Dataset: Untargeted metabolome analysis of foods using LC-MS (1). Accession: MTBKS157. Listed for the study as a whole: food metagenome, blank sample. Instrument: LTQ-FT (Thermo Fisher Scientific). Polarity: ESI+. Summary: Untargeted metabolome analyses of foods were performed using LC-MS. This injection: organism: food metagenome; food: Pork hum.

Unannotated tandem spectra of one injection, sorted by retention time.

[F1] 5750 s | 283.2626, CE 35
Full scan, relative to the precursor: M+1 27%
121.029 4
135.073 4
137.122 5
171.118 6
199.123 5
213.080 8
225.140 9
227.057 5
247.237 45
265.273 100

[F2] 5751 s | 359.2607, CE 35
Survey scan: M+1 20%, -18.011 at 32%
233.247 5
247.234 6
251.174 35
265.264 13
315.306 7
341.268 100

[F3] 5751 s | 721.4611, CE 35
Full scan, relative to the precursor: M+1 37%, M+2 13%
351.304 34
445.460 15
480.379 12
578.569 22
590.545 15
591.888 15
623.831 45
665.852 16
678.845 15
703.437 100

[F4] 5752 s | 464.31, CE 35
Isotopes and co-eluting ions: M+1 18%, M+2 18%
292.315 4
446.435 100

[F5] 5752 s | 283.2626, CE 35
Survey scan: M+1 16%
110.874 5
152.911 4
165.095 5
177.000 4
181.015 4
184.933 9
199.014 10
213.203 5
247.204 46
265.216 100

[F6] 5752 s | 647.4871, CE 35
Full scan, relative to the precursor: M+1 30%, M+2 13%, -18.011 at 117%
367.250 18
369.255 9
375.263 5
441.881 13
529.950 6
531.628 8
549.698 7
573.697 22
611.409 21
629.543 100

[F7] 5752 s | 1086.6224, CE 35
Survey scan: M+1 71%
598.208 7
640.499 16
682.315 30
683.725 34
820.561 12
954.814 39
965.414 26
1051.135 9
1068.930 100

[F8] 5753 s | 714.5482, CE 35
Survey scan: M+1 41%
529.437 88
551.195 31
555.364 47
591.296 48
611.445 34
626.095 39
629.706 100
647.166 50
696.617 50
697.573 41

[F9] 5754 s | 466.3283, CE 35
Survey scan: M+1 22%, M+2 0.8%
423.252 35
448.221 100

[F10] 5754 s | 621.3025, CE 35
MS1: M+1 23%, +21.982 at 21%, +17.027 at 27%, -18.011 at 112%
265.192 18
269.133 24
310.916 22
335.051 28
361.442 18
471.672 17
549.841 27
562.699 29
602.898 47
603.521 100

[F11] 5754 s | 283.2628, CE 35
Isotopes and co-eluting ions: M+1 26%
100.940 9
149.125 12
177.103 6
185.085 8
199.064 19
213.075 10
225.060 11
227.162 5
247.230 46
265.252 100

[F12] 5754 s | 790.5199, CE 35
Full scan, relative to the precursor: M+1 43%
531.346 10
614.430 11
654.391 15
655.517 69
673.435 29
754.608 31
755.513 65
772.511 25
773.414 100
774.352 10

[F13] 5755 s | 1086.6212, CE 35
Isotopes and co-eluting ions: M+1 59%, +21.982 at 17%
441.716 12
462.109 40
523.591 12
603.889 56
619.282 45
650.663 18
673.078 11
969.800 16
1069.820 100
1070.613 52

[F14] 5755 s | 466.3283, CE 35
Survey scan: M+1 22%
423.246 29
448.185 100

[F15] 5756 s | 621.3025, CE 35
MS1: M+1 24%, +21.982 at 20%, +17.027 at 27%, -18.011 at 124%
269.196 9
361.260 18
373.395 8
409.349 7
518.237 7
554.869 6
585.704 6
602.886 19
603.566 100
606.333 8

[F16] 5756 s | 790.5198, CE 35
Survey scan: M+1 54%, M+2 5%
632.357 32
633.611 14
654.472 19
655.345 51
673.219 26
737.245 12
754.346 18
755.438 79
772.357 27
773.417 100

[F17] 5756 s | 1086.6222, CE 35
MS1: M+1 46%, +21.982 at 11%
294.827 14
373.399 64
398.344 58
656.464 8
755.891 100
839.710 100
1025.465 45
1068.853 24

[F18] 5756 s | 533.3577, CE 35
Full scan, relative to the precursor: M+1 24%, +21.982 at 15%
165.996 7
232.101 14
277.188 48
295.220 29
368.025 18
392.280 15
487.309 25
497.312 12
511.136 10
515.330 100

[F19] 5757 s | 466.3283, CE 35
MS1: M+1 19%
172.866 4
423.138 25
448.196 100

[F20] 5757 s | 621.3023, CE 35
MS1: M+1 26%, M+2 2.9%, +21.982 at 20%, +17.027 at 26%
248.872 14
259.024 8
271.235 17
287.262 12
332.086 7
509.483 13
561.893 5
565.257 6
584.831 8
603.310 100

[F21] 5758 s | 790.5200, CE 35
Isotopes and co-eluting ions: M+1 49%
438.348 30
614.772 44
655.498 56
657.617 16
672.718 45
755.509 100
773.643 53

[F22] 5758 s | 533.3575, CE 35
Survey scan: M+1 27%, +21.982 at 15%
166.006 12
186.211 15
277.267 77
295.150 21
340.364 11
368.140 25
392.331 31
487.173 38
497.569 15
515.281 100

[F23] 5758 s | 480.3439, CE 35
197.205 50
275.193 20
388.399 19
391.684 18
403.160 39
412.913 35
462.489 100

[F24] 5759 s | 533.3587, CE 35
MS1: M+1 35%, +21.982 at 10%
232.000 51
255.148 22
277.120 75
392.460 39
454.242 11
481.136 3
487.203 94
515.166 100

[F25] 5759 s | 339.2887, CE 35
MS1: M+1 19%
110.947 10
185.080 8
225.215 6
241.098 5
247.296 16
263.301 100
265.254 62
281.206 28
297.368 5
321.333 36

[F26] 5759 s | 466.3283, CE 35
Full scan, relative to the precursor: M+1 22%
156.167 3
287.284 6
398.121 6
419.168 7
425.184 41
448.221 4
450.206 100

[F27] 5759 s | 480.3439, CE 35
299.021 14
316.067 17
415.712 17
427.286 19
445.046 100
449.383 57
462.218 99

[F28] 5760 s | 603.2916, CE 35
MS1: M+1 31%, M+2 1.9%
293.359 12
309.226 23
361.376 43
362.270 100
441.369 29
444.516 8
503.718 8
572.336 20
585.217 28
586.134 25

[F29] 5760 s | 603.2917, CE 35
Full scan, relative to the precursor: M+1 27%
213.216 14
269.118 50
287.294 47
317.139 25
335.185 19
361.293 100
449.457 26
535.022 9
584.380 32
585.354 53

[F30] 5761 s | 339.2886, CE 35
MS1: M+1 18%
138.875 7
143.123 8
151.035 17
244.861 23
263.090 100
265.079 61
281.030 49
297.223 8
303.231 21
321.220 58

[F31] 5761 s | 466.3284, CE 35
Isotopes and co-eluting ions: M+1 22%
172.979 6
187.880 4
219.139 5
425.117 20
450.240 100

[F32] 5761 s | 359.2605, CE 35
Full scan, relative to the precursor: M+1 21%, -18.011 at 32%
151.108 4
247.223 5
251.293 28
265.289 18
315.211 4
341.271 100

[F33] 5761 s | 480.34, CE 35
183.829 9
283.020 11
288.108 8
339.146 16
375.116 11
389.317 10
413.197 17
444.474 12
449.500 11
462.373 100

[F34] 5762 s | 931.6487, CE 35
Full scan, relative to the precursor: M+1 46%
293.351 19
448.419 20
466.376 100
612.578 3
776.845 5
801.610 8
808.431 10
818.388 4
894.969 5
913.934 9

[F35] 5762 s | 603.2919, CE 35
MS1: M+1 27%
213.200 17
217.078 15
285.184 17
287.179 79
317.196 42
353.328 26
361.385 91
450.523 20
489.490 25
585.269 100

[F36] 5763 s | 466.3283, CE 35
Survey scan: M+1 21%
217.177 5
291.178 5
293.807 4
401.080 5
406.246 4
411.233 4
414.454 4
424.482 10
425.278 39
450.279 100

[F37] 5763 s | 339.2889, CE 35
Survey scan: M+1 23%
194.849 7
240.978 7
245.173 19
247.214 12
263.219 100
265.317 56
279.104 8
281.299 25
321.276 47
324.003 8

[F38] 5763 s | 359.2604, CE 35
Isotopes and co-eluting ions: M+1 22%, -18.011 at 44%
247.197 8
251.271 23
265.272 14
315.191 5
323.299 4
341.278 100

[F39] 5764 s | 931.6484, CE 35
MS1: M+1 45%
448.222 8
466.419 100
508.485 24
596.535 9
887.548 5

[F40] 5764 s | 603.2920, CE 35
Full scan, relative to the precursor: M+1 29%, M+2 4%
248.785 27
259.187 32
287.114 79
316.917 39
360.900 65
395.349 17
441.005 29
449.300 41
463.242 36
585.361 100

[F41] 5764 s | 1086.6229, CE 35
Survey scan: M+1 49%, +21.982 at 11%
1067.370 100
1069.360 12

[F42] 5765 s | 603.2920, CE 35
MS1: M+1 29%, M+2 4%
201.108 40
287.235 36
288.295 20
372.270 23
442.177 20
450.678 21
533.974 27
568.234 46
585.324 51
586.347 100

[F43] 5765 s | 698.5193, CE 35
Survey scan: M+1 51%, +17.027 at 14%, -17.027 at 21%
303.245 79
447.357 100
517.503 30
535.396 46
540.086 46
642.563 83
667.215 28
679.575 54
680.771 90
683.548 50

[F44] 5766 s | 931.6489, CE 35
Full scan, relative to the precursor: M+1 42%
466.389 100
511.332 4
587.128 3
884.004 7
913.641 3

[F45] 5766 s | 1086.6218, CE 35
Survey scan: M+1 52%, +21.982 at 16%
327.002 44
419.300 27
490.735 29
678.025 57
771.777 100
963.728 43
965.497 71
1024.361 93
1043.932 24
1069.357 68

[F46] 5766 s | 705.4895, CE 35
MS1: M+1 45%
353.237 100
367.278 22
409.297 41
410.462 19
427.288 22
547.304 19
603.174 17
686.699 23
687.636 77
688.577 32

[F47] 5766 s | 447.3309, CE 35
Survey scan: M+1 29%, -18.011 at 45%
135.923 4
273.280 6
299.176 5
390.226 3
397.344 8
409.428 5
411.385 23
429.280 100
431.117 3

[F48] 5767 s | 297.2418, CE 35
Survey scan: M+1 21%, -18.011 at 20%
139.051 3
221.139 3
239.127 14
261.207 5
279.139 100

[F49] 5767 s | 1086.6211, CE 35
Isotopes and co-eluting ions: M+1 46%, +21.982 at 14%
368.873 17
548.289 24
965.606 82
1015.114 100
1067.672 95

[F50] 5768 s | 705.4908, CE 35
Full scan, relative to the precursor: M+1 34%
335.366 13
353.370 86
392.345 13
409.428 100
547.510 16
605.632 47
622.811 26
653.054 12
687.492 52
688.626 28

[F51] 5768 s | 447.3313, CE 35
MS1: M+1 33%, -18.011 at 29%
224.937 10
255.179 8
292.163 13
350.366 10
355.415 16
375.102 8
387.724 8
411.389 37
428.685 35
429.343 100

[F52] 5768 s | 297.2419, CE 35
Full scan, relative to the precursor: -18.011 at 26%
138.913 9
197.057 7
210.923 3
221.270 4
239.221 14
261.252 6
279.205 100

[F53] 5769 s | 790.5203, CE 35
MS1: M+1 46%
491.497 5
613.576 11
614.528 15
631.550 14
632.315 39
654.409 32
672.372 17
736.478 8
754.419 70
772.426 100

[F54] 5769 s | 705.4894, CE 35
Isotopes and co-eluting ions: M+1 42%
353.418 26
356.095 8
375.247 13
392.374 9
409.307 33
506.815 18
545.296 10
547.573 8
611.477 9
687.492 100

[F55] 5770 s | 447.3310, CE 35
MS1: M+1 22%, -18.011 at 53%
225.019 9
261.238 13
305.213 8
373.307 11
387.128 20
398.283 20
413.182 12
429.163 100
429.782 9
431.249 17

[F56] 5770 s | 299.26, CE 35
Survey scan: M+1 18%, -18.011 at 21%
281.203 100

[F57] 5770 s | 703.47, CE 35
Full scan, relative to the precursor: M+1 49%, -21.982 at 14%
317.317 16
334.327 18
351.388 22
353.391 72
354.208 18
409.401 62
575.567 16
584.947 17
603.435 41
685.412 100

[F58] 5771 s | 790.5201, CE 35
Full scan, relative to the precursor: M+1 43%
531.585 9
613.800 25
614.752 7
631.675 27
632.366 15
654.574 39
672.312 14
736.565 9
754.260 57
772.392 100

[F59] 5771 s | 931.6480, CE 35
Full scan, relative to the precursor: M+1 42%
308.987 19
448.120 14
466.451 100
467.362 60
720.180 6
724.322 15
729.482 13
871.570 49
914.108 30

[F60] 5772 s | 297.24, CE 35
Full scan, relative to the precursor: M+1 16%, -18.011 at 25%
139.004 3
197.196 7
239.106 15
279.138 100

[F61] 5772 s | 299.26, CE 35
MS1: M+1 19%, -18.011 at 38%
281.241 100

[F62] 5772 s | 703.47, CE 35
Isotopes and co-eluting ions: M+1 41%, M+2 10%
279.339 17
351.298 62
353.302 37
353.904 19
373.310 22
408.874 29
603.565 32
657.458 29
667.161 18
685.180 100

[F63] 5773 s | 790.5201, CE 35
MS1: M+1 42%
531.616 5
613.515 9
614.592 4
631.417 10
632.330 27
654.604 28
672.352 20
736.623 9
754.397 57
772.372 100

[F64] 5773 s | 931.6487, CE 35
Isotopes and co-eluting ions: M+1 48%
449.240 12
466.361 100
467.280 31
620.530 42
806.958 32
818.843 34
852.491 56
886.284 30
896.217 46
915.496 17

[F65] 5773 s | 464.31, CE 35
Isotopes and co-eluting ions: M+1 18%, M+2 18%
310.349 32
446.398 100

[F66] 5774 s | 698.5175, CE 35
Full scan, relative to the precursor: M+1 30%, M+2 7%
385.423 7
389.460 6
545.385 8
625.700 19
638.471 30
644.574 9
645.543 30
662.535 42
680.472 100
681.455 69

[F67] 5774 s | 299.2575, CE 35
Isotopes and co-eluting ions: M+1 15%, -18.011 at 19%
263.159 7
281.205 100

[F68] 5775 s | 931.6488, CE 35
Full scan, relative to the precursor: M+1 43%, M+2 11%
310.243 11
334.894 12
448.385 15
466.273 100
467.327 60
592.256 19
719.728 15
786.234 16
834.400 11
870.398 20

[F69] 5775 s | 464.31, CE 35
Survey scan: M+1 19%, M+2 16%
446.316 100

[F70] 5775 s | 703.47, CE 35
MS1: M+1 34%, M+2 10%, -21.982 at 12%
317.393 100
335.172 67
353.193 78
407.336 45
409.394 99
545.763 59
617.286 36
660.664 40
684.827 38
685.557 48

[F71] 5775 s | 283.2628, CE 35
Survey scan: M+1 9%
96.932 6
101.002 4
120.844 5
135.054 7
171.091 4
185.007 3
199.166 8
224.910 9
247.240 46
265.253 100

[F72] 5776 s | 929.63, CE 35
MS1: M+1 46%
345.322 21
380.650 12
438.316 40
464.486 36
563.114 28
665.267 72
753.622 100
893.745 12

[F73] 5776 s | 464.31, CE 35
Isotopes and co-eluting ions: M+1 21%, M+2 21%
310.348 28
446.327 100

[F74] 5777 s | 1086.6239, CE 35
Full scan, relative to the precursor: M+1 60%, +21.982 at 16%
297.926 45
613.009 68
641.043 100
811.632 32
890.919 36
946.904 35
1026.840 33

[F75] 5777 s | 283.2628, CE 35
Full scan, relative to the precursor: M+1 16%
123.074 5
135.101 5
149.095 6
164.974 5
183.124 4
185.112 10
213.047 5
224.991 4
247.274 36
265.272 100

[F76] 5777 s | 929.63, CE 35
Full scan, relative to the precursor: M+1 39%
464.530 33
466.154 90
503.431 44
591.172 28
749.810 48
819.728 58
857.510 25
893.709 48
895.680 38
911.398 100

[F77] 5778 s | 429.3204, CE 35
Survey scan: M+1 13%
176.943 3
212.969 5
245.131 6
247.251 6
249.030 8
265.308 25
282.981 4
303.029 19
369.757 6
411.402 100

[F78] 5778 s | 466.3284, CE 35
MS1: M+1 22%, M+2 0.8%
423.221 34
448.183 100

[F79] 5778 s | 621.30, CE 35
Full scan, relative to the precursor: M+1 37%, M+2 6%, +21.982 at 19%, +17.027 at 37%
317.150 19
328.745 12
336.409 12
361.373 12
415.179 10
531.396 36
547.256 19
562.534 11
571.382 29
603.101 100

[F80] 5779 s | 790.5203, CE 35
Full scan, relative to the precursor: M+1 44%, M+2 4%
631.741 24
632.459 55
633.412 30
654.260 25
655.545 51
672.578 38
754.593 70
755.444 92
772.610 92
773.476 100

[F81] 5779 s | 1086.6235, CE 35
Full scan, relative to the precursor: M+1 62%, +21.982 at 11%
787.316 100

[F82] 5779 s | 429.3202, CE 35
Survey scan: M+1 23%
135.118 5
171.029 4
247.178 9
249.138 6
265.323 19
283.261 18
363.343 20
397.330 3
398.236 4
411.349 100

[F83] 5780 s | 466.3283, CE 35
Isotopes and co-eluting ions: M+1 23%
423.252 30
448.209 100

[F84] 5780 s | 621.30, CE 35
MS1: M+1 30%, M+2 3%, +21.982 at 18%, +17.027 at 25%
335.101 19
344.399 15
357.144 21
361.269 22
439.953 9
495.162 5
523.487 42
585.944 70
603.324 100
604.207 32

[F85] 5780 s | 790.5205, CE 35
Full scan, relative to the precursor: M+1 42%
614.556 20
615.463 20
632.491 47
633.359 37
655.473 46
673.375 26
737.374 24
755.389 92
772.681 31
773.462 100

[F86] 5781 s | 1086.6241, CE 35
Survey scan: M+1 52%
511.960 29
551.798 70
568.825 36
648.679 49
829.026 51
1059.694 74
1068.764 100
1069.669 37

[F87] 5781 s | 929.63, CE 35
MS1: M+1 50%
412.897 20
466.345 100
647.515 49
839.629 24
897.444 95

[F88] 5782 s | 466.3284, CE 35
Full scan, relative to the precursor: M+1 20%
423.182 32
448.178 100

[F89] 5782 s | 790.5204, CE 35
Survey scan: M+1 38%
614.333 11
632.426 9
633.423 14
654.772 8
655.552 29
672.378 15
673.326 25
754.337 25
755.532 43
773.284 100

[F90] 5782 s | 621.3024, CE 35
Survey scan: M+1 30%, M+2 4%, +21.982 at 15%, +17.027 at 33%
284.183 15
313.021 12
361.347 37
421.419 12
553.180 26
563.419 11
585.807 14
588.314 33
602.297 29
603.396 100

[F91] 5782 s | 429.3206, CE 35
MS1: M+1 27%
171.129 5
247.296 14
265.263 34
267.089 5
271.058 6
283.199 48
325.050 6
363.441 18
393.472 5
411.357 100

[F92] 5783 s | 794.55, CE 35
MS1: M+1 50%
353.280 41
397.331 18
545.523 56
609.388 24
627.369 100
664.140 44
733.010 19
757.577 35
758.564 26
776.678 77

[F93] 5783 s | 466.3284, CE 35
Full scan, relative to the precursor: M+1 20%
424.217 7
425.338 29
448.315 6
449.358 15
450.302 100

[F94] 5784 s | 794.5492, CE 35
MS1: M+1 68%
503.603 14
505.562 62
584.367 14
622.306 31
627.459 60
651.728 27
715.212 14
750.225 31
775.855 21
776.657 100

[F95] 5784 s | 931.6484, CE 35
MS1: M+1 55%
466.884 100
489.508 31
655.638 34
667.554 89
835.937 67
859.585 21

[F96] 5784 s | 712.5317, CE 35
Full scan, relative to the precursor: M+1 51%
280.295 14
350.934 22
505.308 45
523.162 27
545.473 100
609.605 64
627.619 13
641.515 23
645.444 77
663.270 35

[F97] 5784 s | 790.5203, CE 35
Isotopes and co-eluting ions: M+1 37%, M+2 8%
633.367 25
634.275 10
656.609 7
673.995 29
748.805 22
749.638 10
755.408 11
756.503 39
773.490 24
774.445 100

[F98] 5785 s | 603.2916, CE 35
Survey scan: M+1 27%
184.995 6
269.220 86
299.245 5
317.162 29
335.200 5
361.401 100
441.342 18
477.470 4
528.406 5
585.357 64

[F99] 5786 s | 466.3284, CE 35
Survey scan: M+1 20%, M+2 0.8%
186.960 4
423.164 4
424.348 7
425.263 22
447.954 7
449.336 30
450.326 100

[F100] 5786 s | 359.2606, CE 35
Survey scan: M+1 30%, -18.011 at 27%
247.301 8
251.214 29
265.274 12
315.126 4
341.348 100
